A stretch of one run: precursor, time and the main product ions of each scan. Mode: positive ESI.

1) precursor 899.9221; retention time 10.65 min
mass_to_charge: 601.5161, rel: 100
mass_to_charge: 602.5195, rel: 93
mass_to_charge: 600.5054, rel: 81
mass_to_charge: 882.7633, rel: 47
mass_to_charge: 599.5038, rel: 35
mass_to_charge: 603.5314, rel: 29
mass_to_charge: 578.5265, rel: 11
mass_to_charge: 604.5393, rel: 8
mass_to_charge: 626.5248, rel: 7
mass_to_charge: 864.7476, rel: 6
mass_to_charge: 577.5222, rel: 5
mass_to_charge: 899.9155, rel: 5
mass_to_charge: 339.2900, rel: 4
mass_to_charge: 883.7631, rel: 3

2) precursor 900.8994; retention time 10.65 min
mass_to_charge: 601.5181, rel: 100
mass_to_charge: 603.5336, rel: 57
mass_to_charge: 883.7746, rel: 18
mass_to_charge: 599.5017, rel: 6
mass_to_charge: 579.5299, rel: 5
mass_to_charge: 510.5624, rel: 4
mass_to_charge: 627.5305, rel: 4

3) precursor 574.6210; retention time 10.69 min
mass_to_charge: 574.6256, rel: 100
mass_to_charge: 279.1582, rel: 28
mass_to_charge: 149.0227, rel: 15
mass_to_charge: 205.0849, rel: 13
mass_to_charge: 564.6436, rel: 13
mass_to_charge: 566.2151, rel: 2

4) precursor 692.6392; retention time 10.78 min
mass_to_charge: 369.3504, rel: 100
mass_to_charge: 577.5183, rel: 90
mass_to_charge: 692.6324, rel: 45
mass_to_charge: 414.2682, rel: 27
mass_to_charge: 674.7256, rel: 21
mass_to_charge: 413.2625, rel: 16
mass_to_charge: 646.7197, rel: 16
mass_to_charge: 301.1373, rel: 10
mass_to_charge: 590.6627, rel: 10
mass_to_charge: 352.3584, rel: 10
mass_to_charge: 296.2932, rel: 8
mass_to_charge: 674.6895, rel: 7
mass_to_charge: 354.3768, rel: 7
mass_to_charge: 302.1407, rel: 6

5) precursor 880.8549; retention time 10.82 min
mass_to_charge: 579.5281, rel: 100
mass_to_charge: 607.5588, rel: 88
mass_to_charge: 578.5232, rel: 78
mass_to_charge: 606.5548, rel: 70
mass_to_charge: 581.5416, rel: 64
mass_to_charge: 580.5388, rel: 62
mass_to_charge: 577.5202, rel: 25
mass_to_charge: 605.5508, rel: 20
mass_to_charge: 863.7950, rel: 4

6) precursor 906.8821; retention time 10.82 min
mass_to_charge: 607.5573, rel: 100
mass_to_charge: 605.5436, rel: 100
mass_to_charge: 606.5534, rel: 98
mass_to_charge: 604.5392, rel: 80
mass_to_charge: 603.5362, rel: 30
mass_to_charge: 609.5743, rel: 11
mass_to_charge: 889.8138, rel: 11
mass_to_charge: 608.5697, rel: 11
mass_to_charge: 633.5747, rel: 9
mass_to_charge: 632.5706, rel: 7
mass_to_charge: 579.5273, rel: 6
mass_to_charge: 578.5234, rel: 6
mass_to_charge: 577.5153, rel: 4

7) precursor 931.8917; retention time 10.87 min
mass_to_charge: 632.5703, rel: 100
mass_to_charge: 604.5386, rel: 56
mass_to_charge: 631.5662, rel: 51
mass_to_charge: 634.5854, rel: 34
mass_to_charge: 603.5356, rel: 31
mass_to_charge: 630.5538, rel: 31
mass_to_charge: 602.5234, rel: 26
mass_to_charge: 914.8269, rel: 18
mass_to_charge: 633.5826, rel: 17
mass_to_charge: 629.5512, rel: 15
mass_to_charge: 601.5178, rel: 14
mass_to_charge: 606.5519, rel: 14
mass_to_charge: 605.5502, rel: 7

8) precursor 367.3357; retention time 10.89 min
mass_to_charge: 88.1133, rel: 100
mass_to_charge: 89.1166, rel: 34
mass_to_charge: 367.3373, rel: 9
mass_to_charge: 322.3115, rel: 3

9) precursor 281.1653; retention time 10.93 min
mass_to_charge: 151.0276, rel: 100
mass_to_charge: 150.0261, rel: 78
mass_to_charge: 149.0226, rel: 51
mass_to_charge: 281.1656, rel: 16
mass_to_charge: 207.0918, rel: 14
mass_to_charge: 206.0892, rel: 6
mass_to_charge: 121.0273, rel: 5
mass_to_charge: 123.0349, rel: 4
mass_to_charge: 122.0325, rel: 4

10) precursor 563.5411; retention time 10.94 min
mass_to_charge: 563.5432, rel: 100
mass_to_charge: 285.1658, rel: 10
mass_to_charge: 285.1791, rel: 3
mass_to_charge: 313.3710, rel: 2
mass_to_charge: 285.3367, rel: 2
mass_to_charge: 284.3300, rel: 2
mass_to_charge: 312.3575, rel: 1
mass_to_charge: 339.2817, rel: 1
mass_to_charge: 85.1037, rel: 1
mass_to_charge: 284.1637, rel: 1
mass_to_charge: 281.0648, rel: 1
mass_to_charge: 165.1663, rel: 1
mass_to_charge: 550.6507, rel: 1

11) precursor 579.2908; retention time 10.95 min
mass_to_charge: 301.1403, rel: 100
mass_to_charge: 579.2936, rel: 17

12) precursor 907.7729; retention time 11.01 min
mass_to_charge: 606.5533, rel: 100
mass_to_charge: 605.5502, rel: 61
mass_to_charge: 608.5686, rel: 54
mass_to_charge: 607.5651, rel: 29
mass_to_charge: 634.5845, rel: 15
mass_to_charge: 578.5220, rel: 12
mass_to_charge: 577.5177, rel: 7
mass_to_charge: 633.5826, rel: 6

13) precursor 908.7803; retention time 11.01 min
mass_to_charge: 607.5561, rel: 100
mass_to_charge: 606.5523, rel: 86
mass_to_charge: 609.5716, rel: 40
mass_to_charge: 608.5668, rel: 39
mass_to_charge: 605.5468, rel: 27
mass_to_charge: 635.5850, rel: 11
mass_to_charge: 634.5816, rel: 9
mass_to_charge: 578.5189, rel: 8
mass_to_charge: 579.5250, rel: 8

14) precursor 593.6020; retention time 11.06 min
mass_to_charge: 591.7878, rel: 100
mass_to_charge: 341.3964, rel: 15
mass_to_charge: 340.3935, rel: 13
mass_to_charge: 284.3315, rel: 13
mass_to_charge: 285.3336, rel: 11

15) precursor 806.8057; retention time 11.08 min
mass_to_charge: 806.8002, rel: 100
mass_to_charge: 533.5323, rel: 43
mass_to_charge: 535.5448, rel: 37
mass_to_charge: 561.5671, rel: 19
mass_to_charge: 507.5115, rel: 16
mass_to_charge: 592.6793, rel: 14
mass_to_charge: 184.0701, rel: 6
mass_to_charge: 691.6442, rel: 6
mass_to_charge: 789.7989, rel: 4
mass_to_charge: 593.6677, rel: 3
mass_to_charge: 691.6630, rel: 2
mass_to_charge: 592.7150, rel: 2
mass_to_charge: 771.4860, rel: 2
mass_to_charge: 535.4783, rel: 2

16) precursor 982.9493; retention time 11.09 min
mass_to_charge: 592.6756, rel: 100
mass_to_charge: 982.9362, rel: 17

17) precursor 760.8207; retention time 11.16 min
mass_to_charge: 760.8251, rel: 100
mass_to_charge: 184.0724, rel: 41
mass_to_charge: 340.3566, rel: 12
mass_to_charge: 714.7845, rel: 1
mass_to_charge: 758.1509, rel: 1

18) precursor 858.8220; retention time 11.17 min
mass_to_charge: 858.8187, rel: 100
mass_to_charge: 561.5589, rel: 28
mass_to_charge: 559.5425, rel: 15
mass_to_charge: 841.8034, rel: 5
mass_to_charge: 587.5707, rel: 4
mass_to_charge: 184.0729, rel: 3
mass_to_charge: 585.5516, rel: 2
mass_to_charge: 673.6073, rel: 2
mass_to_charge: 579.6598, rel: 1
mass_to_charge: 580.6703, rel: 1
mass_to_charge: 369.3546, rel: 1
mass_to_charge: 563.5778, rel: 1
mass_to_charge: 812.9113, rel: 1

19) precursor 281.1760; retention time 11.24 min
mass_to_charge: 151.0277, rel: 100
mass_to_charge: 150.0265, rel: 82
mass_to_charge: 149.0232, rel: 58
mass_to_charge: 207.0918, rel: 15
mass_to_charge: 206.0900, rel: 8
mass_to_charge: 122.0342, rel: 5
mass_to_charge: 205.0866, rel: 5
mass_to_charge: 121.0297, rel: 4
mass_to_charge: 123.0348, rel: 3

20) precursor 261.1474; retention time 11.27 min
mass_to_charge: 98.9780, rel: 100
mass_to_charge: 159.0320, rel: 51
mass_to_charge: 242.9676, rel: 43
mass_to_charge: 220.0609, rel: 31
mass_to_charge: 201.0654, rel: 29
mass_to_charge: 123.0845, rel: 23
mass_to_charge: 226.1482, rel: 21
mass_to_charge: 99.9800, rel: 21
mass_to_charge: 200.9523, rel: 20
mass_to_charge: 152.1105, rel: 9

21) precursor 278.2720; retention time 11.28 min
mass_to_charge: 149.0227, rel: 100
mass_to_charge: 158.0120, rel: 34
mass_to_charge: 205.0843, rel: 22
mass_to_charge: 98.9754, rel: 11
mass_to_charge: 218.0759, rel: 5
mass_to_charge: 121.0290, rel: 5

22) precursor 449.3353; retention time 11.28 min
mass_to_charge: 449.3365, rel: 100
mass_to_charge: 59.0627, rel: 48
mass_to_charge: 367.2583, rel: 11
mass_to_charge: 232.9860, rel: 7
mass_to_charge: 356.0690, rel: 4
mass_to_charge: 187.9948, rel: 3
mass_to_charge: 433.0689, rel: 2
mass_to_charge: 127.0829, rel: 2

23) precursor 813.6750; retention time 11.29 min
mass_to_charge: 813.6770, rel: 100
mass_to_charge: 184.0733, rel: 49
mass_to_charge: 795.6782, rel: 10
mass_to_charge: 795.7148, rel: 6
mass_to_charge: 628.5557, rel: 6
mass_to_charge: 208.0034, rel: 5
mass_to_charge: 628.5305, rel: 5
mass_to_charge: 651.6805, rel: 4
mass_to_charge: 633.6617, rel: 4
mass_to_charge: 726.5137, rel: 4
mass_to_charge: 535.5450, rel: 3
mass_to_charge: 606.5648, rel: 2
mass_to_charge: 265.2686, rel: 2
mass_to_charge: 125.0018, rel: 2

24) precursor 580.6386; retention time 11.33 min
mass_to_charge: 580.6407, rel: 100
mass_to_charge: 426.4659, rel: 44
mass_to_charge: 302.1439, rel: 37
mass_to_charge: 301.1399, rel: 37
mass_to_charge: 384.4174, rel: 25
mass_to_charge: 492.5513, rel: 7
mass_to_charge: 338.3781, rel: 5
mass_to_charge: 282.3159, rel: 4
mass_to_charge: 254.2833, rel: 3
mass_to_charge: 300.3278, rel: 3
mass_to_charge: 356.3878, rel: 2
mass_to_charge: 342.3737, rel: 2
mass_to_charge: 296.3357, rel: 2

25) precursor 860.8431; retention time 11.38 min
mass_to_charge: 860.8414, rel: 100
mass_to_charge: 589.5912, rel: 36
mass_to_charge: 561.5595, rel: 18
mass_to_charge: 675.6265, rel: 16
mass_to_charge: 563.5754, rel: 16
mass_to_charge: 587.5726, rel: 10
mass_to_charge: 533.5266, rel: 8
mass_to_charge: 843.8246, rel: 2
mass_to_charge: 617.6270, rel: 2
mass_to_charge: 620.7089, rel: 2
mass_to_charge: 559.5421, rel: 2
mass_to_charge: 843.8895, rel: 1
mass_to_charge: 517.4951, rel: 1

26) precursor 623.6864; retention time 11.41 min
mass_to_charge: 300.3267, rel: 100
mass_to_charge: 301.3301, rel: 85

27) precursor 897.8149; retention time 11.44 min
mass_to_charge: 897.8220, rel: 100
mass_to_charge: 207.9981, rel: 2
mass_to_charge: 600.5100, rel: 2
mass_to_charge: 690.6570, rel: 2
mass_to_charge: 599.5004, rel: 1
mass_to_charge: 810.6065, rel: 1
mass_to_charge: 712.6411, rel: 1
mass_to_charge: 862.7008, rel: 1
mass_to_charge: 894.9581, rel: 1
mass_to_charge: 880.7702, rel: 1
mass_to_charge: 839.6779, rel: 1
mass_to_charge: 598.4896, rel: 1
mass_to_charge: 837.6873, rel: 1
mass_to_charge: 620.7173, rel: 1

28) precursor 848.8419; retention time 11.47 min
mass_to_charge: 848.8347, rel: 100
mass_to_charge: 577.5889, rel: 34
mass_to_charge: 575.5029, rel: 25
mass_to_charge: 575.5779, rel: 14
mass_to_charge: 549.5580, rel: 12
mass_to_charge: 549.4868, rel: 11
mass_to_charge: 577.5175, rel: 8
mass_to_charge: 551.5025, rel: 8
mass_to_charge: 533.5309, rel: 6
mass_to_charge: 663.6202, rel: 4
mass_to_charge: 519.5178, rel: 4
mass_to_charge: 589.5887, rel: 3
mass_to_charge: 591.6066, rel: 3
mass_to_charge: 603.5306, rel: 2

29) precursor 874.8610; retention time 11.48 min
mass_to_charge: 689.6435, rel: 100
mass_to_charge: 575.5027, rel: 63
mass_to_charge: 601.5204, rel: 49
mass_to_charge: 577.5193, rel: 40
mass_to_charge: 603.6049, rel: 38
mass_to_charge: 603.5355, rel: 14
mass_to_charge: 575.5724, rel: 13
mass_to_charge: 533.5284, rel: 8
mass_to_charge: 857.7594, rel: 7
mass_to_charge: 547.5495, rel: 5
mass_to_charge: 589.5941, rel: 4
mass_to_charge: 857.8231, rel: 3

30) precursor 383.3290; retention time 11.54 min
mass_to_charge: 301.1397, rel: 100
mass_to_charge: 383.3304, rel: 100
mass_to_charge: 365.3294, rel: 4

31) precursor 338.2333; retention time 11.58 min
mass_to_charge: 59.0626, rel: 100
mass_to_charge: 60.0836, rel: 56
mass_to_charge: 279.1700, rel: 30
mass_to_charge: 255.1492, rel: 23
mass_to_charge: 60.0631, rel: 17
mass_to_charge: 149.0310, rel: 16
mass_to_charge: 321.3206, rel: 12
mass_to_charge: 278.9265, rel: 12
mass_to_charge: 88.1121, rel: 12
mass_to_charge: 256.2637, rel: 11
mass_to_charge: 149.0212, rel: 11
mass_to_charge: 189.1203, rel: 10
mass_to_charge: 303.3006, rel: 9
mass_to_charge: 158.0161, rel: 9

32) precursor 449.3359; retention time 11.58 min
mass_to_charge: 449.3425, rel: 100
mass_to_charge: 59.0627, rel: 56
mass_to_charge: 368.3288, rel: 3
mass_to_charge: 226.9949, rel: 2

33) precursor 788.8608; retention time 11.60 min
mass_to_charge: 788.8567, rel: 100
mass_to_charge: 184.0726, rel: 11
mass_to_charge: 603.5346, rel: 8
mass_to_charge: 606.6987, rel: 1

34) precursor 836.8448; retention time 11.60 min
mass_to_charge: 836.8538, rel: 100
mass_to_charge: 563.5792, rel: 17
mass_to_charge: 535.5437, rel: 4
mass_to_charge: 591.6059, rel: 3
mass_to_charge: 507.5130, rel: 2
mass_to_charge: 777.6010, rel: 2
mass_to_charge: 653.5974, rel: 1
mass_to_charge: 651.5426, rel: 1
mass_to_charge: 577.5898, rel: 1
mass_to_charge: 521.5291, rel: 1
mass_to_charge: 577.6210, rel: 1
mass_to_charge: 493.4991, rel: 1
mass_to_charge: 834.1853, rel: 1
mass_to_charge: 549.5533, rel: 1

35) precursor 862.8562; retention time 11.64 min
mass_to_charge: 862.8600, rel: 100
mass_to_charge: 591.6060, rel: 74
mass_to_charge: 533.5280, rel: 20
mass_to_charge: 589.5895, rel: 14
mass_to_charge: 563.5729, rel: 11
mass_to_charge: 561.5620, rel: 3

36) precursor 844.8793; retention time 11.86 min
mass_to_charge: 798.8792, rel: 100
mass_to_charge: 659.5980, rel: 11
mass_to_charge: 184.0729, rel: 8
mass_to_charge: 826.8812, rel: 6

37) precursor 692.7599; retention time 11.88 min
mass_to_charge: 692.7642, rel: 100
mass_to_charge: 577.5187, rel: 18
mass_to_charge: 414.2700, rel: 17
mass_to_charge: 413.2658, rel: 11
mass_to_charge: 282.3145, rel: 7
mass_to_charge: 301.1409, rel: 6
mass_to_charge: 302.1447, rel: 3
mass_to_charge: 286.3110, rel: 2
mass_to_charge: 244.2635, rel: 2
mass_to_charge: 604.6692, rel: 2
mass_to_charge: 272.2943, rel: 2
mass_to_charge: 300.3250, rel: 2
mass_to_charge: 328.3566, rel: 1
mass_to_charge: 675.4871, rel: 1

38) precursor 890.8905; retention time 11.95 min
mass_to_charge: 890.8920, rel: 100
mass_to_charge: 619.6387, rel: 49
mass_to_charge: 591.6074, rel: 14
mass_to_charge: 561.5621, rel: 13
mass_to_charge: 533.5290, rel: 9
mass_to_charge: 617.6277, rel: 9
mass_to_charge: 547.5471, rel: 6
mass_to_charge: 605.6271, rel: 4
mass_to_charge: 535.5460, rel: 2
mass_to_charge: 803.5573, rel: 2
mass_to_charge: 873.8698, rel: 2
mass_to_charge: 563.5803, rel: 2

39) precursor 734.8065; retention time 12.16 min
mass_to_charge: 734.8106, rel: 100
mass_to_charge: 184.0720, rel: 11
mass_to_charge: 244.2634, rel: 2
mass_to_charge: 282.3131, rel: 2
mass_to_charge: 310.3472, rel: 2
mass_to_charge: 328.3561, rel: 1
mass_to_charge: 312.3604, rel: 1
mass_to_charge: 286.3111, rel: 1
mass_to_charge: 732.4549, rel: 1
mass_to_charge: 300.3252, rel: 1

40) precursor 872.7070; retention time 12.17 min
mass_to_charge: 872.7137, rel: 100
mass_to_charge: 826.9113, rel: 73
mass_to_charge: 687.6293, rel: 12
mass_to_charge: 184.0725, rel: 8
mass_to_charge: 575.5029, rel: 6
mass_to_charge: 854.9069, rel: 4
mass_to_charge: 573.4892, rel: 4
mass_to_charge: 601.5202, rel: 3
mass_to_charge: 599.5034, rel: 3

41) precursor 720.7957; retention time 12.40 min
mass_to_charge: 720.7961, rel: 100
mass_to_charge: 605.5505, rel: 15
mass_to_charge: 356.3901, rel: 11
mass_to_charge: 300.3264, rel: 8
mass_to_charge: 272.2946, rel: 5
mass_to_charge: 579.5345, rel: 4
mass_to_charge: 340.3948, rel: 4
mass_to_charge: 314.3443, rel: 2
mass_to_charge: 338.3777, rel: 1
mass_to_charge: 310.3474, rel: 1
mass_to_charge: 398.4351, rel: 1
mass_to_charge: 328.3575, rel: 1
mass_to_charge: 718.4975, rel: 1

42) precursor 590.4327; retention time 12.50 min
mass_to_charge: 590.4277, rel: 100
mass_to_charge: 573.4009, rel: 22
mass_to_charge: 291.2319, rel: 4
mass_to_charge: 447.2589, rel: 3
mass_to_charge: 133.0854, rel: 2
mass_to_charge: 247.2071, rel: 2
mass_to_charge: 177.1123, rel: 1
mass_to_charge: 335.2633, rel: 1
mass_to_charge: 209.1213, rel: 1
mass_to_charge: 89.0603, rel: 1
mass_to_charge: 312.3635, rel: 1
mass_to_charge: 284.3264, rel: 1
mass_to_charge: 165.0901, rel: 1

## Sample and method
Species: Mus musculus
Sample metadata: time: 24 weeks of age; treatment: high-fat diet; material: dorsal root ganglia; strain: C57BL/6
Study: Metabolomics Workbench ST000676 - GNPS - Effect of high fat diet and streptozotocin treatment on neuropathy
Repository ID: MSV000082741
